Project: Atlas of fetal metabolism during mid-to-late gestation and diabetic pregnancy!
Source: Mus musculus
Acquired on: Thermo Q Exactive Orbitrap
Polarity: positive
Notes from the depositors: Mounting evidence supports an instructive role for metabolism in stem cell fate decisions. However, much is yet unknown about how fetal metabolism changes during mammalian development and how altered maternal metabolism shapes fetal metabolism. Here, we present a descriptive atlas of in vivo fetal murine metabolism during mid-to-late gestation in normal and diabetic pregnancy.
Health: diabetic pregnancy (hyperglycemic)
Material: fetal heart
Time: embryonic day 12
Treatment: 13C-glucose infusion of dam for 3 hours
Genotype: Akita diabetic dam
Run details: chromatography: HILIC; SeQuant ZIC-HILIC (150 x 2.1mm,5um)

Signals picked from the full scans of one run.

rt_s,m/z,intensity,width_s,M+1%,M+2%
1583,212.1154,8.9e3,56,-,-
1583,171.1205,6.9e3,17,-,-
1583,243.1954,4.6e3,32,-,-
1583,208.1629,4.2e3,17,-,-
1587,212.1307,3.0e4,67,-,-
1587,327.0776,5.9e3,46,-,-
1587,262.1650,3.9e3,32,-,-
1591,89.0716,5.0e3,52,-,-
1591,247.2267,4.1e3,18,-,-
1594,171.1378,2.1e4,84,-,-
1594,212.1746,1.8e4,28,-,-
1594,212.1187,7.1e3,42,-,-
1594,324.1441,4.6e3,167,-,-
1594,460.0345,4.6e3,119,-,-
1594,344.2271,4.4e3,214,-,-
1594,224.0915,4.3e3,178,-,-
1594,250.1051,4.3e3,52,-,-
1594,123.1171,3.8e3,31,-,-
1597,268.1541,3.6e3,42,-,-
1601,166.1439,4.0e3,59,-,-
1601,538.0127,3.8e3,59,-,-
1604,212.0127,2.3e4,42,-,-
1604,201.1486,4.4e3,74,-,-
1604,192.1386,4.0e3,49,-,-
1604,115.0951,3.7e3,91,-,-
1604,312.1441,3.6e3,28,-,-
1608,212.0751,8.0e3,18,-,-
1608,136.1123,5.0e3,130,-,-
1615,478.0287,5.2e3,84,-,-
1618,212.1276,3.6e4,45,-,-
1618,268.1039,5.1e3,148,-,-
1618,426.1643,5.0e3,59,-,-
1618,208.9348,4.3e3,31,-,-
1618,196.1334,3.7e3,21,-,-
1622,376.3419,3.7e3,32,-,-
1625,209.1536,4.3e3,31,-,-
1625,212.0499,4.3e3,31,-,-
1629,324.1441,4.2e3,25,-,-
1629,232.1698,3.9e3,32,-,-
1632,216.2323,1.0e4,56,-,-
1632,194.1539,4.5e3,14,-,-
1632,141.0659,4.0e3,25,-,-
1632,204.0867,3.9e3,25,-,-
1632,230.2113,3.7e3,24,-,-
1632,148.0969,3.6e3,24,-,-
1639,208.1630,4.0e3,63,-,-
1643,211.0673,4.4e3,34,-,-
1646,241.1448,3.7e3,14,-,-
1650,118.1208,3.8e3,31,-,-
1653,212.1217,4.8e3,31,-,-
1653,143.0704,4.7e3,45,-,-
1657,131.1626,4.2e3,21,-,-
